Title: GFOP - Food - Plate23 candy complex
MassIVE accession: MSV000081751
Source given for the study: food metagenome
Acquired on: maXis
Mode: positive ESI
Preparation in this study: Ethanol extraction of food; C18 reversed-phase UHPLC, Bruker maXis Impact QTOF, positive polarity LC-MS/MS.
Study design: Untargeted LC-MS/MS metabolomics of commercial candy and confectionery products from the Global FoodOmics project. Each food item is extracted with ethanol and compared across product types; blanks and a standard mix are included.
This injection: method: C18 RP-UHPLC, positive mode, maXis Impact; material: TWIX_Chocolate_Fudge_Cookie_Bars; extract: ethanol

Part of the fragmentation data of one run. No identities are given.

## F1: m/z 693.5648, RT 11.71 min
353.2675	103
383.3239	80
577.4456	55
690.5388	185
691.5438	137
693.5641	999

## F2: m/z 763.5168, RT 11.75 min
100.1140	14
101.0714	999
102.0726	71
120.9650	47
164.0087	133
181.0720	40
263.2357	16
439.2148	16
599.5070	85
600.5048	14
603.4767	17
621.4815	106
622.4906	27
719.4636	56
720.4736	24
760.5775	30
761.5838	52

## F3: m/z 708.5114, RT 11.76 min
363.1686	17
383.1404	15
409.3352	19
439.2039	122
440.2050	35
495.2664	597
496.2715	219
497.2707	50
551.3287	831
552.3353	300
553.3320	55
577.4470	29
607.3913	999
608.3957	439
609.3962	92
663.3279	18
663.4539	863
664.4593	467
665.4637	88
666.4584	22
705.5590	114
706.5540	21
708.5106	38

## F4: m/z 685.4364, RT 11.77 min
685.4362	999

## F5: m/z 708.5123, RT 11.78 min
363.1659	14
383.1362	20
407.3185	12
439.2017	120
440.2092	26
441.2086	12
495.2666	668
496.2702	216
497.2746	55
551.3294	904
552.3328	369
553.3382	74
554.3456	12
577.4348	12
607.3922	999
608.3940	413
609.3992	93
610.3964	18
663.3477	13
663.4528	768
664.4571	390
665.4627	100
666.4627	18
705.5075	22
705.5622	24
706.5552	10
708.5067	37

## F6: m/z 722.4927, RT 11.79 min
439.2047	50
440.2049	13
495.2666	290
496.2696	83
497.2734	13
551.3281	393
552.3327	142
553.3352	28
607.3928	359
608.3917	138
609.4005	23
663.4544	254
664.4573	122
665.4559	28
685.4362	999
686.4401	273
687.4398	23

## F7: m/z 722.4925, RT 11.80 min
439.2059	78
440.2060	18
495.2678	366
496.2706	122
497.2747	19
551.3286	446
552.3341	171
553.3340	24
607.3006	10
607.3917	400
608.3925	136
609.3951	44
663.4545	295
664.4572	142
665.4594	26
685.4360	999
686.4383	317
687.4376	19

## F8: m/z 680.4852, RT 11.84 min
381.2977	76
383.3150	464
495.2706	242
551.3307	404
552.3173	79
607.3524	93
607.3914	279
608.3990	100
663.4543	209
677.4431	91
677.5303	999
678.5386	588
680.4926	77

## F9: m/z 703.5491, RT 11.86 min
291.1956	33
293.2119	46
319.2232	131
320.2193	20
321.2377	64
383.3145	99
405.2894	20
407.3188	24
409.3375	35
410.3365	37
419.2780	23
445.2909	57
447.3086	41
495.2660	20
565.4899	23
587.4567	20
613.4811	44
614.4816	54
615.4996	80
616.4992	33
701.5330	999
703.5489	980

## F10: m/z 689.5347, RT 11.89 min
211.2043	31
307.2227	38
321.2427	43
335.2559	152
336.2647	46
355.2839	59
356.2913	30
461.3241	68
579.4932	30
601.4875	115
602.4878	38
603.4704	32
686.1193	74
686.4438	360
686.7863	71
687.4455	122
687.5178	66
689.5325	999

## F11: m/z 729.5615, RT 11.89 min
317.2109	22
319.2256	99
320.2300	22
321.2455	71
409.3322	66
445.2910	28
447.3123	39
589.4741	23
639.4858	43
640.5049	27
641.5131	87
642.5087	22
685.4335	340
686.4433	191
687.4477	45
727.5521	762
727.9708	26
729.5632	999

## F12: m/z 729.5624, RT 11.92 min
303.2331	23
317.2063	29
319.2263	67
321.2415	67
322.2444	29
331.2624	29
343.2277	26
409.3297	46
411.3363	28
431.3124	24
447.3065	81
611.4558	23
639.5020	34
641.5080	53
685.4377	213
686.4446	111
687.4449	23
727.5472	591
729.5637	999

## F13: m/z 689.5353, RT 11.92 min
331.2624	55
335.2624	51
355.2907	58
369.2903	40
495.4449	47
601.4943	101
602.4782	80
603.4932	44
686.4418	501
686.7921	115
687.1246	103
687.4396	118
687.4784	79
687.5414	116
689.5357	999

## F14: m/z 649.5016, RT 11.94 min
109.0997	53
123.1200	22
155.0667	117
156.0701	20
183.1730	47
211.2096	25
299.2198	91
327.2557	42
355.2836	74
356.2862	31
371.2733	25
393.2591	79
394.2709	20
421.2939	52
449.3245	50
450.3332	25
495.4423	237
496.4465	77
497.4504	25
517.4200	161
518.4277	83
647.4247	36
647.4852	56
649.5011	999

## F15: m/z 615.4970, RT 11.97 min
615.4950	999

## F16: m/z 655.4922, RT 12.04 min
121.0978	43
313.2721	37
337.2694	41
341.3044	151
342.3120	60
355.2843	200
377.2677	83
405.3025	109
427.2846	48
545.4547	103
546.4564	39
567.4481	52
603.5366	61
653.5338	46
655.4927	999

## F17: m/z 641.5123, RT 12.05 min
263.2360	59
264.2398	48
341.3071	76
355.2886	61
523.4801	48
621.5338	51
639.4036	77
641.5100	999

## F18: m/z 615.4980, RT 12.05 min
313.2780	56
337.2772	34
615.4957	999

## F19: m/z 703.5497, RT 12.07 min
123.1219	31
209.1133	27
293.2075	74
321.2431	128
411.3481	29
475.3456	41
587.4575	73
700.4928	28
701.5330	365
703.5493	999

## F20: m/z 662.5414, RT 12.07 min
321.2419	80
331.2584	78
341.3019	70
662.5397	999

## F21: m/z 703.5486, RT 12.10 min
99.0783	22
275.2041	25
293.2124	68
321.2419	103
447.3120	44
565.4949	21
587.4717	40
588.4731	31
701.4418	36
701.5370	162
703.5465	999

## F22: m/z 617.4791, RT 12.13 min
313.2421	29
313.2689	31
327.2532	73
337.2761	39
375.2486	29
415.9707	31
455.9866	31
477.9893	70
507.4432	83
508.4474	31
529.4254	39
540.0070	135
558.0141	35
615.4999	588
617.4780	999

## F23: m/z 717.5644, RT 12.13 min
309.2051	23
335.2523	98
336.2652	26
383.3175	38
461.3230	26
489.3622	29
573.4922	45
574.4923	37
601.4820	23
620.4763	23
629.5139	43
715.5497	149
717.5662	999

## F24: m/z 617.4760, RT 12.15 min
183.1791	27
313.2379	30
313.2776	30
314.2366	24
327.2520	36
335.2227	45
337.2748	29
353.2698	53
369.2999	35
393.9843	29
415.9752	32
475.9838	34
478.0000	76
507.4415	90
508.4446	49
529.4255	55
530.4213	37
540.0073	125
558.0104	44
615.5001	304
617.4756	999

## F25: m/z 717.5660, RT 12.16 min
309.2036	23
333.2411	19
335.2571	92
383.3146	49
421.3354	23
461.3217	24
463.3149	15
573.4818	27
574.5078	21
597.4862	32
598.4990	19
601.4839	19
619.4799	33
620.4792	32
629.5116	59
630.5090	18
715.4744	20
715.5460	193
717.5644	999

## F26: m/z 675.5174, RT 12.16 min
80.9487	46
181.0816	183
397.3015	64
419.2788	70
447.3075	62
475.3353	48
495.4377	83
517.4283	72
549.4905	80
615.5048	70
675.5167	999

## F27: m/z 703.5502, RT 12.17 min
95.0875	11
135.1149	8
265.1734	11
293.2093	44
295.2262	16
321.2407	122
322.2442	35
323.2511	17
383.3167	54
384.3199	17
405.2971	19
409.3304	9
411.3478	30
412.3540	16
419.2809	14
433.3374	9
447.3112	75
448.3150	16
449.3212	26
475.3384	22
477.3553	16
549.4853	11
559.4316	13
561.4505	10
587.4654	29
588.4628	12
589.4760	14
590.4807	10
593.5178	10
615.4960	50
616.4979	25
617.5077	14
641.5075	16
701.4561	10
701.5352	125
703.5494	999

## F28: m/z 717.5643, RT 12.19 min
120.9693	11
123.1159	9
145.0884	11
239.2384	10
259.2443	15
333.2397	16
334.2461	14
335.2542	93
336.2596	18
351.2803	13
383.3200	41
384.3187	10
405.2996	11
421.3380	9
461.3254	53
462.3250	25
573.4829	9
574.4920	14
597.4888	26
598.4893	14
599.4727	8
619.4692	38
620.4680	19
627.4987	12
629.5145	67
630.5158	35
631.5264	12
715.5480	166
717.5646	999

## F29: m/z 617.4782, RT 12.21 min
109.1022	54
455.9940	55
477.9847	74
507.4441	55
540.0057	278
558.0148	91
615.4921	296
615.5749	71
617.4755	999

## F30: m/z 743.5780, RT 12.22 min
95.0856	16
135.1205	12
263.2346	12
333.2395	14
335.2574	65
336.2682	16
409.3296	40
411.3475	12
431.3104	19
461.3233	45
462.3275	24
462.3698	12
577.4860	12
599.5029	187
600.5059	118
601.5104	32
604.4859	24
605.4808	19
615.4943	12
615.5319	18
655.5294	62
656.5298	24
657.5364	16
675.5175	12
676.5823	20
740.4254	24
741.5697	120
743.5800	999

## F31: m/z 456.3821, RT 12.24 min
190.0862	255
191.0929	99
456.3833	999

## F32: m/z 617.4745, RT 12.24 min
413.9763	82
475.9952	107
477.9925	85
507.4429	105
540.0099	410
558.0183	120
615.4866	135
617.4749	999

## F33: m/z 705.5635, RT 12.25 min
99.0807	14
239.2386	9
265.1765	17
293.2097	44
294.2115	15
295.2236	18
321.2401	166
322.2424	34
323.2559	49
324.2592	11
383.3174	55
384.3185	26
405.2967	24
409.3315	9
411.3478	28
419.2745	15
421.2877	12
433.3277	10
447.3091	57
448.3106	20
449.3211	39
477.3563	17
567.4957	12
587.4645	10
589.4791	35
590.4836	17
593.5107	15
595.5319	11
615.4967	73
616.4979	32
617.5161	41
618.5172	10
641.5104	17
702.5314	21
703.5488	915
705.5635	999

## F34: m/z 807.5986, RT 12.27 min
101.0740	16
158.9630	11
341.2987	11
523.3243	120
524.3244	23
525.3305	49
526.3433	11
605.4741	30
804.6380	11
807.5971	999

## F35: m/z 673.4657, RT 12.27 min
155.1438	31
383.3155	112
405.3003	92
411.3463	80
433.3256	61
439.3782	58
440.3833	23
461.3611	36
603.4949	79
604.5005	55
605.4766	999
606.4776	435
607.4792	73
670.5146	74
670.5553	67
671.5137	38
671.5540	34

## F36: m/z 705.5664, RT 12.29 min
95.0841	9
127.1448	9
293.2077	40
294.2159	11
295.2204	10
311.2580	11
321.2403	110
322.2436	11
323.2543	39
324.2605	15
383.3178	41
384.3171	17
409.3290	23
410.3358	9
411.3476	26
419.2745	9
421.2934	13
433.3218	12
447.3072	59
448.3133	18
449.3236	50
450.3362	12
477.3571	15
589.4840	26
593.5162	11
595.5413	14
615.4980	65
616.5029	24
617.5150	47
618.5165	20
619.5197	9
641.5085	9
702.5297	27
703.3807	21
703.5503	747
705.5642	999

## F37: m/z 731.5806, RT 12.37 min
319.2263	61
321.2350	60
323.2524	27
409.3298	28
411.3455	25
431.3225	23
435.3463	19
437.3607	19
447.3088	51
448.3141	25
449.3279	36
474.3264	21
613.4785	36
614.4951	28
615.4973	29
641.5034	21
643.5225	33
728.5459	22
729.5662	732
731.5789	999

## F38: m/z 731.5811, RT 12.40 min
319.2238	88
321.2352	55
323.2583	35
411.3447	42
437.3650	21
449.3286	23
475.3415	32
615.4799	25
616.5012	21
643.5245	28
729.5635	615
731.5801	999

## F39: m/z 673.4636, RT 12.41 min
327.2573	76
517.4169	52
605.4756	999
606.4780	448
607.4794	126
669.9277	61

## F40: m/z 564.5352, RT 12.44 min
95.0847	35
147.1189	24
282.2785	999
283.2844	184
284.2840	31
300.2886	288
301.2954	44
302.2940	23
308.2959	851
309.2990	162
310.3036	55
326.3067	272
327.3050	34
561.3926	29
